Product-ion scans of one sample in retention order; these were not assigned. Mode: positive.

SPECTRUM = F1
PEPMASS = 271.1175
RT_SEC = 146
93.071:191
99.081:197
111.082:269
111.116:233
115.079:248
125.097:176
135.087:173
137.105:254
137.137:221
141.090:170
181.074:200
183.103:242
187.101:179
193.126:170
197.122:185
201.063:236
209.069:185
211.093:212
212.108:212
221.037:203
225.059:194
235.128:281
238.150:290
239.089:176
247.230:316
255.052:179
255.077:185
271.118:1000

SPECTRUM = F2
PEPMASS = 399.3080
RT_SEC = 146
100.087:161
145.057:153
151.038:124
167.069:116
181.084:130
189.058:149
195.103:109
196.096:174
197.078:198
209.077:221
209.151:116
211.096:188
213.044:118
217.083:116
223.063:112
223.093:149
227.085:118
235.049:151
239.091:213
241.070:136
245.115:192
270.114:126
287.142:134
289.092:134
299.157:192
322.127:157
335.156:145
399.308:1000

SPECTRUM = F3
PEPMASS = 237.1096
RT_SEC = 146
99.079:589
109.106:611
131.108:533
133.090:744
137.063:589
149.090:511
155.097:511
162.950:644
165.056:611
177.012:700
182.998:556
183.133:822
186.069:622
193.123:644
195.034:688
197.077:500
203.123:1000
205.009:544
206.092:500
215.081:744
215.101:700
217.082:522
218.082:600
218.109:600
219.067:489
219.173:678
228.097:700
229.095:622

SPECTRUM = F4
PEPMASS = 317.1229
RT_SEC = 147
105.035:401
107.052:423
125.056:357
139.084:379
145.100:346
153.061:406
163.113:517
182.058:352
189.135:406
194.061:346
195.065:368
197.083:335
209.076:1000
219.093:363
221.086:434
223.093:385
227.095:330
229.107:341
229.152:330
245.105:390
253.109:330
255.099:330
263.167:335
270.110:368
278.112:341
281.098:390
284.121:439
314.213:434

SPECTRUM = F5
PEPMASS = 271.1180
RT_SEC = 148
83.080:112
93.069:115
95.085:115
109.066:147
114.063:110
137.093:108
147.123:132
153.061:142
168.953:110
178.168:110
189.026:104
197.133:112
218.085:113
219.065:121
225.039:112
226.095:164
228.160:112
229.224:104
235.136:117
237.086:119
241.093:146
247.223:115
251.203:115
253.136:117
254.199:115
269.138:191
269.160:112
271.117:1000

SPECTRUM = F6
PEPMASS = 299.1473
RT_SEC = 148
95.089:273
96.090:265
103.040:286
117.090:256
125.098:265
143.007:294
163.082:265
170.048:302
178.110:252
181.123:277
183.108:256
218.021:269
220.101:252
226.015:256
239.098:269
239.135:265
245.217:248
257.246:1000
265.070:260
265.177:260
272.068:290
275.258:277
280.120:311
281.073:240
281.142:353
282.131:235
283.174:634
299.145:706

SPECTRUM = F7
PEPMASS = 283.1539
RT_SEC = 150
89.061:85
99.046:102
133.090:238
141.133:105
143.077:102
156.984:85
161.068:110
161.090:99
168.055:99
169.095:102
169.123:89
171.123:99
177.115:215
196.087:119
204.087:106
205.057:108
205.125:123
223.102:119
225.107:135
244.079:86
249.154:92
252.161:85
253.088:89
260.058:91
265.142:208
265.255:112
273.098:101
283.152:1000

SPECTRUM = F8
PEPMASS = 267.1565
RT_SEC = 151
85.100:75
95.047:125
98.978:69
107.087:62
129.066:115
130.052:81
144.093:69
148.075:65
162.025:69
166.092:72
168.999:84
171.113:78
175.046:73
179.069:83
181.042:68
190.076:62
191.108:64
195.100:65
197.074:69
208.018:62
221.152:65
248.125:101
249.115:125
249.147:128
250.113:95
251.147:72
265.144:95
267.157:1000

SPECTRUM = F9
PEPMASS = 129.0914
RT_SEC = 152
83.084:262
102.915:91
111.080:1000
129.089:516

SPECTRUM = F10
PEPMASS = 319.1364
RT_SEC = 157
79.056:34
99.117:36
115.041:34
151.099:41
157.056:41
157.081:41
157.121:38
171.107:36
179.040:35
182.061:43
185.083:63
192.047:37
194.060:97
197.084:122
198.087:35
209.085:71
228.099:38
233.034:36
249.146:36
260.147:35
261.132:153
279.067:49
281.095:78
283.165:46
300.182:35
303.147:60
317.163:40
319.137:1000

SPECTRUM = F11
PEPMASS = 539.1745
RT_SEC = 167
180.942:71
181.050:734
199.063:244
213.082:67
221.073:93
251.119:66
264.093:69
267.119:70
277.164:65
279.126:94
281.135:159
283.115:138
283.150:257
297.172:98
299.146:69
307.113:176
307.151:145
311.142:109
323.151:77
325.091:252
347.153:81
351.179:114
361.164:86
418.682:76
419.223:200
479.246:76
523.277:65
539.175:1000

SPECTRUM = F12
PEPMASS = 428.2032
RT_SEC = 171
104.106:145
121.067:75
133.085:60
135.085:62
155.110:76
171.119:89
182.085:59
184.073:771
185.080:97
191.104:71
210.115:84
211.035:72
213.120:72
223.096:63
230.119:73
233.119:131
239.095:118
245.136:87
251.131:112
254.100:85
265.145:402
265.177:61
266.147:99
269.118:113
300.154:59
342.171:70
415.264:125
428.202:1000

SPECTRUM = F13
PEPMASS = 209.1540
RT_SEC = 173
85.067:384
95.051:389
95.084:505
98.061:324
99.042:500
107.085:778
119.085:324
120.080:449
121.064:533
123.116:444
127.076:509
133.105:533
137.095:394
145.101:533
149.026:366
149.135:329
151.109:602
173.137:496
175.080:338
177.056:625
181.084:347
188.084:324
191.070:620
193.048:454
193.125:431
194.061:338
197.099:320
209.155:1000

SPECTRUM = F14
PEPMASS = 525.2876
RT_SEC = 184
133.065:23
163.074:17
169.046:17
175.072:16
181.050:125
182.053:23
185.080:32
189.092:23
216.149:16
219.102:104
220.069:28
220.105:22
221.072:16
238.080:24
239.112:16
267.158:61
281.134:36
283.110:16
307.111:83
308.120:22
309.171:23
311.147:16
321.128:17
323.142:16
325.091:15
327.155:23
343.101:46
525.288:1000

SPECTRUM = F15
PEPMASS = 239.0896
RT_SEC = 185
99.044:60
120.081:62
125.095:59
127.076:53
133.090:52
137.130:63
139.118:69
141.056:62
143.108:52
153.089:54
158.082:74
163.054:54
163.125:67
165.091:105
167.036:53
169.049:60
183.028:52
190.077:67
193.123:71
205.034:102
211.093:57
215.056:60
220.099:83
221.051:65
221.081:109
221.149:94
222.152:78
239.090:1000

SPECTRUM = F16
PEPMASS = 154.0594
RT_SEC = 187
81.070:85
93.070:149
95.048:102
95.085:185
97.101:155
107.085:192
108.085:115
109.042:81
111.084:157
111.117:113
117.961:136
119.091:143
121.040:109
123.039:117
127.038:243
127.087:164
127.999:113
128.037:187
128.109:138
129.049:83
130.049:77
130.933:70
135.080:258
137.099:117
139.015:98
140.970:128
144.062:79
154.059:1000

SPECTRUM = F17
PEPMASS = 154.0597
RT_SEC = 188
83.051:428
93.037:555
93.078:546
93.092:277
95.084:378
97.061:437
105.035:386
107.087:462
108.044:395
109.100:378
112.058:84
119.082:1000
121.032:420
122.051:462
123.041:210
125.063:555
126.092:286
127.038:513
135.080:487
136.075:428
137.098:975
141.052:538
143.026:412
143.060:479
152.061:605
154.062:891

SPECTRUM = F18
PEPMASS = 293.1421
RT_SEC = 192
87.044:76
101.095:76
107.086:129
127.040:76
127.075:77
131.051:84
133.105:94
135.088:80
139.116:95
141.053:81
150.060:80
159.117:73
163.110:107
171.125:91
174.137:73
177.128:76
183.082:81
229.097:92
233.069:111
234.059:84
237.095:87
263.080:85
273.118:87
276.157:74
277.149:202
282.131:87
291.119:171
293.143:1000

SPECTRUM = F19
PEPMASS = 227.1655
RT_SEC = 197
95.049:56
99.044:61
99.079:73
107.085:70
109.065:49
109.101:366
114.033:50
121.101:51
123.081:148
125.096:79
127.074:74
127.112:1000
128.117:60
133.101:94
135.079:51
139.112:53
149.133:80
151.112:267
167.144:64
169.124:183
173.134:119
191.145:210
193.121:68
209.115:68
209.154:893
210.156:175
214.108:56
227.167:881

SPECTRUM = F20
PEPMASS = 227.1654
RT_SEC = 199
85.065:78
91.054:58
99.044:100
105.069:59
107.086:80
109.100:326
121.099:69
123.081:313
123.116:52
125.096:125
127.075:81
127.112:708
133.102:51
149.133:106
151.112:331
153.092:109
165.126:59
167.146:72
168.136:67
169.122:204
173.132:164
174.133:61
191.143:317
209.116:63
209.153:1000
210.157:157
214.106:51
227.166:788

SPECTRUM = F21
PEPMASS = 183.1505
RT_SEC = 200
156.139:1000
157.142:85
183.151:833

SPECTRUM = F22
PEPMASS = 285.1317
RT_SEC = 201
86.062:32
97.065:49
97.101:37
101.061:84
104.080:35
109.104:36
110.099:38
123.088:35
141.089:45
143.107:40
145.090:36
155.074:37
165.091:52
166.092:40
183.101:115
195.100:43
196.101:70
205.124:36
206.126:33
208.135:40
209.079:50
220.131:53
231.104:36
249.146:63
267.194:72
269.139:60
279.048:86
285.130:1000

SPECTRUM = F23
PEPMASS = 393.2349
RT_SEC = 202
87.046:37
109.066:41
149.027:34
155.119:36
167.071:153
168.076:50
171.101:40
177.113:57
178.122:109
179.072:33
183.148:44
188.103:42
189.116:38
191.148:51
205.131:1000
206.134:166
209.078:54
211.095:244
212.104:54
213.082:47
239.065:38
243.158:36
254.123:38
277.171:32
279.164:36
303.709:34
391.206:43
391.233:64

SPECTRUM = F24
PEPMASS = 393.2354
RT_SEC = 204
109.067:33
133.088:36
149.022:54
151.075:28
165.090:33
167.071:220
168.072:40
171.106:64
177.114:36
178.120:76
189.110:34
205.132:1000
206.134:105
208.102:31
211.094:230
212.097:47
213.108:39
218.120:35
227.055:32
245.069:59
249.115:29
263.077:30
273.112:31
297.161:35
300.137:42
357.197:40
391.135:33
391.210:48

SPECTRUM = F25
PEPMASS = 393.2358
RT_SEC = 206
89.060:25
124.078:23
127.113:24
149.025:36
149.095:24
167.071:21
167.105:21
168.111:21
171.098:24
177.111:38
178.121:55
183.096:23
183.147:21
189.111:51
193.083:31
205.087:25
205.132:1000
206.134:129
209.077:22
211.093:125
212.097:23
227.057:49
351.171:22
357.190:21
391.182:35
391.207:31

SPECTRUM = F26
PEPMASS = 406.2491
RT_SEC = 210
87.043:88
89.060:641
99.077:86
102.068:241
123.083:116
124.080:340
133.086:1000
134.088:106
146.094:141
155.098:488
168.108:142
175.094:113
177.112:691
178.117:110
181.088:100
188.125:86
199.126:472
205.131:152
211.092:85
221.139:370
225.107:101
225.147:174
243.151:100
265.160:177
327.198:98
369.134:94
404.231:97
406.253:181

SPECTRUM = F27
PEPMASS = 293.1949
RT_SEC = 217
85.033:582
93.070:442
105.068:446
125.058:670
125.094:337
137.098:388
141.090:407
147.080:411
147.116:682
153.089:779
156.139:453
167.072:395
193.117:357
193.156:585
197.137:434
211.134:1000
212.097:690
217.160:391
219.099:384
251.129:372
275.129:403
275.165:360
275.200:380
276.204:496
277.151:360
277.177:453
279.691:477
280.184:430

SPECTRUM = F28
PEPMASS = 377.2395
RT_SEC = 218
95.048:53
107.089:60
118.043:54
125.056:89
125.095:85
155.112:53
158.092:55
165.086:72
178.124:149
181.080:89
195.100:222
195.126:96
205.132:1000
206.132:92
207.133:73
223.145:74
226.099:55
242.095:60
255.160:62
293.121:58
300.145:67
341.166:55
347.117:74
349.157:79
359.243:73
375.165:86
375.240:121
377.243:55

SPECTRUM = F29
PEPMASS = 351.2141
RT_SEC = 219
109.065:62
113.134:64
120.080:49
121.101:60
123.081:94
153.097:51
159.120:47
195.099:47
201.096:55
211.135:61
215.185:47
218.061:63
220.098:60
223.063:47
250.079:48
252.126:49
272.192:55
286.216:60
306.175:56
317.167:59
332.220:59
333.134:62
333.207:170
333.297:92
334.207:100
349.162:59
349.197:146
351.214:1000

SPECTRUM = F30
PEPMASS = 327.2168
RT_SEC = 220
95.086:427
101.060:374
109.067:411
125.097:762
127.071:417
127.111:404
131.086:586
133.102:424
137.060:377
143.106:437
153.090:414
157.105:364
161.098:573
163.111:556
169.082:358
189.126:401
193.158:381
205.125:414
209.152:487
227.164:510
289.185:420
293.211:583
307.188:358
309.173:652
309.207:1000
310.175:467
311.190:480
325.193:497

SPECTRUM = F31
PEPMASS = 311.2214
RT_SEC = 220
99.044:558
119.087:577
123.043:516
125.095:888
127.077:577
130.156:507
137.098:502
145.102:563
155.108:912
167.104:535
169.086:582
171.116:512
179.108:484
183.104:702
183.141:521
189.088:488
193.162:837
209.118:582
211.167:1000
215.143:484
217.088:595
275.157:777
291.190:656
293.171:749
295.150:735
295.191:707
309.166:595
311.219:902

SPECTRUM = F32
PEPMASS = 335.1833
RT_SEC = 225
85.102:110
89.060:86
101.061:78
114.136:97
123.081:76
137.058:76
140.122:76
149.095:86
151.098:111
153.052:76
153.093:120
167.070:75
168.068:98
169.064:94
180.114:85
181.051:100
182.055:79
193.082:82
195.120:102
223.131:106
263.139:77
280.204:95
299.180:94
317.115:114
317.204:90
318.208:136
333.301:109
335.181:1000

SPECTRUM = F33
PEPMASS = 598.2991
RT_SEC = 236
107.050:114
143.110:112
181.051:204
184.074:1000
191.074:119
232.190:155
237.090:92
241.184:90
243.115:87
260.114:82
265.142:99
267.152:90
283.168:199
307.170:130
321.140:81
332.192:85
339.192:110
340.214:80
361.185:96
365.165:85
367.208:119
393.213:85
413.197:84
559.657:103
582.380:87
595.349:334
596.302:111
598.300:852

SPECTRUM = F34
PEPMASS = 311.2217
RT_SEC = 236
99.079:360
107.085:515
123.081:402
125.094:332
127.112:604
137.097:372
143.111:363
149.022:314
155.110:521
161.099:396
165.130:296
169.085:305
193.118:281
211.168:448
234.123:287
247.170:305
266.180:320
275.166:293
275.202:384
277.182:335
293.143:418
293.176:686
293.210:515
295.130:595
295.151:293
295.184:314
309.164:381
311.225:1000

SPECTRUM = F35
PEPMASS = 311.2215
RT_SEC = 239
95.085:594
107.086:477
119.088:344
127.075:432
143.106:347
145.100:351
151.112:549
155.106:373
165.089:367
183.119:338
187.110:351
189.127:559
193.160:636
205.122:354
209.116:506
211.169:919
223.170:347
274.191:471
275.200:1000
277.179:545
292.199:344
293.211:987
294.213:428
294.242:555
295.149:328
295.192:669
295.224:406
311.217:620

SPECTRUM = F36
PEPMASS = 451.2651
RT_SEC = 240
123.082:115
125.096:85
133.089:123
141.095:96
165.094:89
171.106:105
187.093:90
209.116:94
212.137:87
221.123:125
227.129:105
229.083:106
245.138:152
262.136:105
268.163:87
287.149:111
289.160:95
335.179:102
413.221:131
414.214:102
415.232:136
417.259:89
431.234:151
433.254:145
435.263:103
449.215:268
449.255:415
451.266:1000

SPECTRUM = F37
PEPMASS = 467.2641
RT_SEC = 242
131.074:125
137.138:124
151.114:158
155.108:148
173.114:131
175.111:172
199.079:121
211.092:116
214.154:125
225.073:179
227.131:119
247.128:148
251.129:126
257.067:124
273.151:125
309.167:166
321.161:146
350.202:131
366.265:237
381.190:151
393.200:148
447.262:205
448.258:188
449.215:124
449.243:223
464.248:132
465.250:389
467.266:1000

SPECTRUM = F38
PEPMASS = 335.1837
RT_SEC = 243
95.085:66
99.117:99
101.060:95
109.102:65
123.082:67
143.107:98
149.100:63
150.060:61
151.100:152
153.093:63
155.105:81
166.081:73
181.078:71
182.128:65
209.154:61
218.088:76
231.067:64
234.199:62
243.099:88
263.206:68
275.134:68
289.142:67
317.212:89
319.194:85
326.685:66
333.168:194
333.301:112
335.183:1000

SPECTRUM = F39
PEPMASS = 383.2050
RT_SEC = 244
109.065:290
117.090:234
121.105:218
123.042:407
131.071:356
143.107:386
155.102:266
163.110:298
175.084:282
179.068:221
183.104:309
189.089:324
195.102:231
205.120:239
207.136:311
209.113:234
221.134:215
285.138:229
301.147:245
331.185:226
333.211:229
337.181:213
364.217:261
365.189:396
367.270:271
381.186:1000
381.223:487
383.200:891

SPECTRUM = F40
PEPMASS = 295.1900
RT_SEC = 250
97.067:265
99.076:316
117.069:331
125.063:247
147.118:316
153.090:429
161.098:273
163.117:269
167.073:433
173.135:309
182.092:244
182.131:251
198.097:429
204.150:291
208.140:262
209.117:1000
217.079:244
219.180:418
235.135:280
255.090:349
261.146:334
276.201:265
279.143:291
281.176:251
293.164:273
293.211:305
293.689:298
295.193:651

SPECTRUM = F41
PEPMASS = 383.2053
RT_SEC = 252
93.069:293
95.084:276
99.044:407
125.056:234
151.113:299
165.090:291
167.071:325
179.149:239
183.104:427
200.173:239
225.113:339
239.144:254
275.165:296
276.198:236
282.242:1000
285.117:239
302.183:273
323.089:282
331.232:234
347.211:245
351.212:376
363.180:399
363.221:254
365.227:302
365.253:296
366.231:291
367.277:231
381.188:900

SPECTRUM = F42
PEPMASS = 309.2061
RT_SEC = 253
101.042:312
109.027:321
109.067:326
125.096:367
131.049:579
133.065:358
145.102:312
147.120:606
153.068:353
159.123:543
162.066:385
165.091:339
172.107:330
191.144:358
205.134:371
209.115:434
249.190:462
255.106:321
267.102:710
273.182:516
275.164:412
275.201:507
290.210:398
291.163:525
291.193:579
293.212:1000
307.190:376
309.210:891

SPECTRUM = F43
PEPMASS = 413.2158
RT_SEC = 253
99.044:134
107.082:121
111.079:80
145.100:92
149.096:121
153.089:116
155.104:88
169.100:148
177.092:117
197.120:89
199.121:83
223.146:125
228.120:95
245.138:87
283.167:83
309.082:81
349.226:86
353.192:103
361.235:110
375.250:120
377.227:120
379.242:154
395.241:139
397.218:137
411.163:155
411.197:249
411.226:87
413.214:1000

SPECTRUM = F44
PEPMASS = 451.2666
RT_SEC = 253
124.080:100
141.091:92
153.094:102
183.101:78
205.122:88
209.077:75
213.116:87
219.137:92
221.112:99
227.128:205
232.136:96
245.140:90
249.144:75
267.159:121
275.149:83
325.153:103
373.223:78
393.222:132
413.263:97
417.261:76
431.219:183
432.234:87
433.228:78
433.263:125
435.197:92
435.272:86
449.251:696
451.267:1000

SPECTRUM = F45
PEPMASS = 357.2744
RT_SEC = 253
112.078:124
123.080:126
125.097:165
127.110:105
141.090:87
151.118:88
157.105:101
163.075:90
164.071:92
167.073:123
171.104:148
175.098:90
197.154:123
200.163:141
223.138:86
254.213:1000
255.219:212
256.226:399
305.173:95
322.197:124
337.159:92
338.236:264
339.184:105
341.234:207
355.126:134
355.213:164
355.284:485
357.279:318

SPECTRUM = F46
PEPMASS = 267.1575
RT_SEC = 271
81.070:192
109.103:155
113.062:145
121.103:294
123.081:138
123.123:136
137.098:309
151.117:134
153.095:151
165.071:149
178.131:143
189.127:138
203.184:138
208.146:132
209.156:128
213.127:251
215.181:134
217.070:138
222.188:140
233.155:132
233.192:198
247.189:183
249.146:398
249.189:211
251.167:264
251.201:251
260.074:143
267.160:1000

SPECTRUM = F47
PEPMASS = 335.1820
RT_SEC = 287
121.101:145
123.114:102
139.111:163
149.092:168
151.093:107
183.117:103
184.103:171
187.027:120
189.121:108
197.073:103
213.129:161
229.155:134
233.110:118
234.129:108
235.210:131
237.184:110
241.199:107
245.115:105
274.157:102
288.724:108
290.175:103
318.264:116
319.190:165
319.222:115
333.166:128
333.192:174
333.316:121
335.183:1000

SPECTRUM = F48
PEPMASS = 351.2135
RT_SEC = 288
94.069:79
95.087:165
99.041:80
109.067:93
121.101:123
123.079:89
127.078:97
135.080:87
137.098:82
152.102:82
160.088:81
167.108:92
185.126:122
187.095:92
189.121:100
195.101:84
199.119:78
213.163:74
221.170:84
241.131:78
272.196:85
289.176:92
290.151:73
305.216:108
317.171:73
334.198:111
349.198:200
351.215:1000

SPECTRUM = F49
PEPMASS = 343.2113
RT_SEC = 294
86.097:336
109.101:573
121.103:555
135.083:441
137.098:414
137.135:345
155.107:727
161.094:464
171.104:1000
171.124:332
175.111:396
189.114:836
190.129:332
194.141:336
209.126:354
232.129:323
261.185:364
278.204:373
279.198:446
283.197:482
289.180:423
306.202:364
316.663:373
323.181:359
324.169:436
324.219:536
325.204:854
325.275:350

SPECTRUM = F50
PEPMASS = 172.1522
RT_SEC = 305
81.072:51
91.052:57
97.104:74
98.092:54
100.073:69
102.090:57
107.089:82
109.104:89
111.079:71
112.045:65
113.994:59
114.090:68
126.058:64
126.094:70
128.106:279
129.110:48
137.067:79
137.121:68
142.123:141
143.125:49
153.147:60
155.131:64
156.133:117
156.173:84
161.134:71
168.138:52
172.152:1000

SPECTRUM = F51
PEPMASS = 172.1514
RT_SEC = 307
88.046:164
95.054:151
95.087:215
99.085:169
102.091:169
104.074:174
108.089:174
110.059:105
114.085:126
116.122:151
117.069:136
122.018:128
122.086:187
128.106:1000
129.099:146
137.096:118
140.108:138
141.107:131
142.123:328
143.129:313
148.828:59
148.981:120
154.122:267
155.107:151
156.138:251
168.141:169
170.150:138
172.151:926

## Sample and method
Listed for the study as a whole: Homo sapiens, environmental samples
Instrument: maXis
Preparation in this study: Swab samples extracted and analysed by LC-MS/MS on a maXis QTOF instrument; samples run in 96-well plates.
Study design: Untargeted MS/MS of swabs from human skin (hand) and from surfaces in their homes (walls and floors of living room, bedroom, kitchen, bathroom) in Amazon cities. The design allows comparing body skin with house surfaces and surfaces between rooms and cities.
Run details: material: house wall surface
Data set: Amazon skin and environmental samples
